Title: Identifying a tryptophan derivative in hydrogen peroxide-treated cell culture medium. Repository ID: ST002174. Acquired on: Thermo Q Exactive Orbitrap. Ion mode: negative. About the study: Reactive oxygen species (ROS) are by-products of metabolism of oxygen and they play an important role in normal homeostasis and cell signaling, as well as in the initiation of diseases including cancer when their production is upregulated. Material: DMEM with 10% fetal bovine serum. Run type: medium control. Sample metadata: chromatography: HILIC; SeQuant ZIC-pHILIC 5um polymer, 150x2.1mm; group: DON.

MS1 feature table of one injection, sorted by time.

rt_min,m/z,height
8.73,187.0811,2.6e4
8.73,158.0544,2.5e4
8.73,231.0997,2.5e4
8.75,234.0747,9.0e4
8.75,297.0706,6.5e4
8.75,144.0422,5.9e4
8.75,115.0503,4.6e4
8.75,271.0517,3.1e4
8.75,350.1570,2.8e4
8.78,269.0546,9.5e4
8.78,206.0463,3.7e4
8.80,255.1325,5.7e4
8.82,174.0614,4.0e4
8.84,121.0811,8.1e4
8.84,91.0389,6.8e4
8.84,214.0730,6.5e4
8.84,156.0632,6.4e4
8.84,174.0777,5.8e4
8.84,135.0441,4.0e4
8.84,220.0836,3.2e4
8.84,163.0721,2.8e4
8.84,262.0286,2.8e4
8.84,234.0412,2.5e4
8.84,199.0619,2.4e4
8.86,157.0511,2.4e5
8.86,117.0677,1.8e5
8.86,177.0774,1.6e5
8.86,189.0776,1.4e5
8.86,290.0370,1.2e5
8.86,162.0776,8.7e4
8.86,160.0507,6.8e4
8.86,117.0195,6.5e4
8.86,108.0556,6.5e4
8.86,184.0623,6.3e4
8.86,228.0887,6.0e4
8.86,133.0397,5.4e4
8.86,93.0084,5.4e4
8.86,166.0612,5.1e4
8.86,135.0302,5.1e4
8.86,183.0669,5.0e4
8.86,164.0821,5.0e4
8.86,185.0827,4.8e4
8.86,199.0731,4.6e4
8.86,174.0664,4.4e4
8.86,211.0732,4.2e4
8.86,110.0430,4.2e4
8.86,93.0178,4.0e4
8.86,229.0840,4.0e4
8.86,193.0724,3.8e4
8.86,154.0864,3.2e4
8.86,227.1047,3.2e4
8.86,178.0614,2.6e4
8.89,122.0599,3.5e4
8.89,296.0507,2.6e4
8.93,116.0484,1.0e5
8.93,116.0938,9.6e4
8.93,106.0206,4.5e4
8.93,106.0603,4.3e4
8.98,143.0339,6.0e4
8.98,259.1300,4.1e4
8.98,152.0013,3.6e4
8.98,215.0923,2.6e4
9.00,282.0845,1.9e5
9.00,335.1000,2.7e4
9.03,94.9965,7.3e4
9.03,187.0619,4.2e4
9.07,132.0292,5.0e4
9.10,257.1153,3.0e4
9.12,111.0189,1.6e5
9.12,119.0654,4.7e4
9.12,294.0352,4.6e4
9.12,200.9768,3.9e4
9.12,288.0213,3.0e4
9.14,198.9797,1.3e5
9.14,154.9896,2.7e4
9.14,179.0551,2.5e4
9.17,146.9650,3.0e4
9.19,105.0183,8.2e4
9.19,156.0769,2.6e4
9.21,242.0408,9.0e4
9.23,97.0396,8.2e4
9.23,127.0502,4.0e4
9.23,205.0726,2.8e4
9.25,149.0446,5.1e4
9.28,90.0087,1.6e5
9.28,189.0775,1.5e5
9.28,138.0663,1.3e5
9.28,198.0779,1.3e5
9.28,144.0557,1.0e5
9.28,216.0887,9.6e4
9.28,96.0556,7.0e4
9.28,242.0796,6.4e4
9.28,183.0668,5.8e4
9.28,203.0513,5.6e4
9.28,135.0554,5.5e4
9.28,201.0778,5.3e4
9.28,152.0456,5.3e4
9.28,212.0937,4.9e4
9.28,211.0733,4.7e4
9.28,164.0457,4.5e4
9.28,201.0888,4.4e4
9.28,176.0570,4.4e4
9.28,113.0346,4.2e4
9.28,120.0192,3.9e4
9.28,139.0503,3.8e4
9.28,169.0512,3.4e4
9.28,239.1048,3.4e4
9.28,108.0322,3.3e4
9.28,94.0400,3.2e4
9.28,159.0304,3.1e4
9.28,242.1045,2.8e4
9.28,240.0888,2.7e4
9.28,112.0505,2.7e4
9.28,223.0733,2.7e4
9.28,226.0731,2.6e4
9.28,218.0678,2.4e4
9.30,110.0349,2.4e5
9.30,130.0400,2.2e5
9.30,81.0447,2.1e5
9.30,105.0447,2.0e5
9.30,147.0666,2.0e5
9.30,124.0506,1.8e5
9.30,123.0553,1.7e5
9.30,68.0130,1.4e5
9.30,95.0240,1.3e5
9.30,202.0728,1.2e5
9.30,180.0215,1.2e5
9.30,111.0553,1.0e5
9.30,161.0461,9.5e4
9.30,173.0826,9.2e4
9.30,121.0397,8.9e4
9.30,134.0713,7.8e4
9.30,160.0620,7.6e4
9.30,204.0885,6.7e4
9.30,405.1048,6.7e4
9.30,117.0196,6.4e4
9.30,214.0727,6.2e4
9.30,228.0887,5.9e4
9.30,188.0571,5.9e4
9.30,125.0346,5.8e4
9.30,164.0821,5.4e4
9.30,148.0619,5.1e4
9.30,151.0600,5.0e4
9.30,166.0613,4.9e4
9.30,135.0302,4.6e4
9.30,190.0450,4.5e4
9.30,69.0083,4.4e4
9.30,196.0623,3.9e4
9.30,176.0821,3.8e4
9.30,218.0220,3.5e4
9.30,252.1002,3.5e4
9.30,119.0352,3.4e4
9.30,67.0290,3.3e4
9.30,218.1043,3.3e4
9.30,143.0354,3.1e4
9.30,123.0665,3.0e4
9.30,151.0618,3.0e4
9.30,300.0185,2.9e4
9.30,178.0615,2.8e4
9.30,138.0299,2.7e4
9.30,117.0447,2.5e4
9.30,151.0504,2.4e4
9.30,126.0298,2.4e4
9.33,159.0667,2.4e5
9.33,150.0663,2.4e5
9.33,108.0192,2.2e5
9.33,171.0669,2.2e5
9.33,134.0349,2.0e5
9.33,118.0400,2.0e5
9.33,175.0618,1.8e5
9.33,177.0775,1.7e5
9.33,149.0459,1.5e5
9.33,162.0664,1.5e5
9.33,172.0621,1.3e5
9.33,190.0729,1.3e5
9.33,361.1409,1.3e5
9.33,107.0240,1.2e5
9.33,146.0714,9.8e4
9.33,158.0463,9.0e4
9.33,213.0889,8.9e4
9.33,106.0595,8.4e4
9.33,162.0776,8.3e4
9.33,391.1551,8.2e4
9.33,187.0619,7.7e4
9.33,165.0773,7.6e4
9.33,116.0243,7.5e4
9.33,225.0890,7.1e4
9.33,161.0824,7.0e4
9.33,135.0666,7.0e4
9.33,200.0936,6.7e4
9.33,174.0777,6.2e4
9.33,210.0780,6.0e4
9.33,191.0931,5.8e4
9.33,137.0459,5.6e4
9.33,173.0463,5.5e4
9.33,185.0826,5.5e4
9.33,243.0997,5.3e4
9.33,199.0731,5.2e4
9.33,119.0240,4.7e4
9.33,174.0665,4.6e4
9.33,229.0839,4.5e4
9.33,98.0349,4.4e4
9.33,119.0604,4.3e4
9.33,140.0456,4.3e4
9.33,93.0084,4.2e4
9.33,193.0724,4.1e4
9.33,255.0999,4.1e4
9.33,164.0570,4.0e4
9.33,187.0729,3.6e4
9.33,104.0243,3.5e4
9.33,192.0974,3.5e4
9.33,237.0891,3.5e4
9.33,200.0572,3.4e4
9.33,241.0841,3.4e4
9.33,188.0935,3.4e4
9.33,109.0508,3.2e4
9.33,155.0354,3.2e4
9.33,107.0551,3.1e4
9.33,94.0288,3.1e4
9.33,224.0937,3.0e4
9.33,191.0568,2.8e4
9.33,147.0304,2.8e4
9.33,269.1156,2.8e4
9.33,207.0881,2.7e4
9.33,413.9991,2.6e4
9.33,172.0509,2.5e4
9.33,178.0726,2.5e4
9.33,414.8761,2.5e4
9.33,586.1798,2.4e4
9.36,160.0507,8.2e4
9.36,94.9960,7.6e4
9.36,184.0622,6.4e4
9.36,190.1402,5.6e4
9.36,146.0350,4.9e4
9.36,399.0968,4.8e4
9.36,230.1044,4.4e4
9.36,156.0558,4.3e4
9.36,596.2079,3.6e4
9.36,409.1240,3.6e4
9.36,220.0462,3.4e4
9.36,142.0401,3.1e4
9.36,89.0134,2.9e4
9.36,217.0838,2.6e4
9.36,199.0619,2.4e4
9.38,371.1681,1.0e5
9.38,119.0491,7.1e4
9.38,181.0632,5.8e4
9.38,392.1471,2.6e4
9.38,246.1097,2.4e4
9.40,163.0392,1.1e5
9.40,403.1773,8.7e4
9.40,91.0389,6.6e4
9.40,203.0923,6.4e4
9.40,236.0238,4.9e4
9.40,163.0725,4.8e4
9.40,283.0686,3.3e4
9.40,363.0562,3.2e4
9.40,442.0370,3.1e4
9.40,401.1822,3.1e4
9.42,180.0232,1.1e5
9.42,180.1105,1.0e5
9.42,432.0096,8.9e4
9.42,170.9961,7.4e4
9.42,355.0312,6.9e4
9.42,103.9979,6.1e4
9.42,415.1322,5.3e4
9.42,265.0443,4.6e4
9.42,205.0823,4.4e4
9.42,231.0870,2.8e4
9.44,212.0753,2.3e5
9.44,245.1141,8.5e4
9.44,401.1571,4.5e4
9.44,136.0394,3.8e4
9.44,405.1152,2.7e4
9.44,411.1842,2.5e4
9.47,352.1470,1.4e5
9.47,93.0178,4.4e4
9.47,252.0682,3.8e4
9.51,157.0511,1.6e5
9.51,283.0784,1.6e5
9.51,187.0619,5.5e4
9.51,161.0461,5.3e4
9.51,258.1822,2.9e4
9.53,207.0294,7.4e4
9.53,256.0593,3.4e4
9.53,222.0404,2.8e4
9.53,171.0404,2.5e4
9.55,173.0809,1.0e5
9.55,184.0623,4.4e4
9.55,173.0463,3.7e4
9.55,185.0826,3.4e4
9.55,308.0130,2.8e4
9.57,287.0523,8.0e4
9.57,94.9629,7.6e4
9.57,106.0205,4.8e4
9.59,106.0601,3.2e4
9.62,94.9965,7.7e4
9.64,288.0493,4.4e4
9.64,155.9460,4.0e4
9.64,175.0715,3.5e4
9.66,96.9763,2.2e5
9.66,134.9721,9.3e4
9.66,162.9592,7.6e4
9.66,184.9672,3.1e4
9.68,174.9540,1.7e5
9.68,94.9959,7.2e4
9.68,188.9386,5.8e4
9.68,122.9665,5.5e4
9.68,189.0775,5.4e4
9.68,156.9541,4.1e4
9.68,140.9646,3.9e4
9.68,228.9315,3.7e4
9.68,210.0039,3.3e4
9.71,157.0511,9.3e4
9.71,572.0815,4.8e4
9.71,166.9565,4.8e4
9.71,234.9321,3.2e4
9.71,150.9371,2.4e4
9.73,194.9392,1.2e5
9.73,310.9022,8.8e4
9.73,156.9421,7.8e4
9.73,201.0762,5.7e4
9.73,194.9052,4.6e4
9.73,222.9145,3.3e4
9.73,137.9857,3.1e4
9.75,105.9349,1.1e5
9.75,139.0139,9.6e4
9.75,94.9625,7.5e4
9.75,308.9953,2.7e4
9.78,172.9158,2.6e4
9.80,326.0916,1.6e5
9.80,94.9966,6.6e4
9.80,267.0252,2.4e4
9.82,85.0284,1.4e5
9.82,113.0233,4.2e4
9.85,157.0511,7.9e4
9.85,184.0620,2.6e4
9.87,242.0515,1.0e5
9.87,361.0074,2.8e4
9.90,96.9762,2.1e5
9.90,344.1023,1.2e5
9.90,165.0185,1.1e5
9.90,91.0389,6.2e4
9.90,340.0005,5.5e4
9.90,415.9818,5.3e4
9.90,339.0030,5.2e4
9.90,391.0656,3.0e4
9.90,185.0826,2.4e4
9.92,131.0352,2.4e5
9.92,186.0199,1.3e5
9.92,159.0668,1.1e5
9.92,157.0511,1.1e5
9.92,175.0618,9.0e4
9.92,248.0208,8.3e4
9.92,94.9960,7.4e4
9.92,161.0462,4.6e4
9.92,173.0826,4.5e4
9.92,106.0596,4.1e4
9.92,270.0031,3.8e4
9.92,165.0348,3.6e4
9.92,187.0620,3.4e4
9.92,226.0128,3.4e4
9.92,173.0456,2.7e4
9.92,165.0371,2.6e4
9.94,170.0517,1.9e5
9.94,384.9671,1.4e5
9.94,204.0306,9.4e4
9.94,191.0553,9.3e4
9.94,74.9927,8.8e4
9.94,351.0670,8.7e4
9.94,232.9830,7.1e4
9.94,398.0296,3.2e4
9.94,149.0445,3.1e4
9.94,462.9448,2.8e4
9.96,125.8992,1.2e5
9.96,125.8981,7.4e4
9.96,94.9918,4.9e4
9.96,127.8962,4.5e4
9.96,299.9028,3.6e4
9.96,197.8516,3.3e4
9.96,110.9747,2.7e4
9.96,195.8546,2.5e4
9.98,173.8302,9.1e4
9.98,171.8320,9.0e4
10.01,221.9969,1.3e5
10.01,94.9630,6.5e4
10.01,223.9940,4.0e4
10.01,85.9985,2.6e4
10.03,71.0127,1.2e5
10.03,149.0460,7.0e4
10.03,175.0614,6.7e4
10.03,106.0200,4.4e4
10.03,170.7918,3.3e4
10.03,172.7885,2.6e4
10.03,135.0302,2.5e4
10.05,171.0669,8.2e4
10.05,268.9600,4.3e4
10.05,189.0775,4.3e4
10.05,184.0619,2.8e4
10.05,152.9382,2.6e4
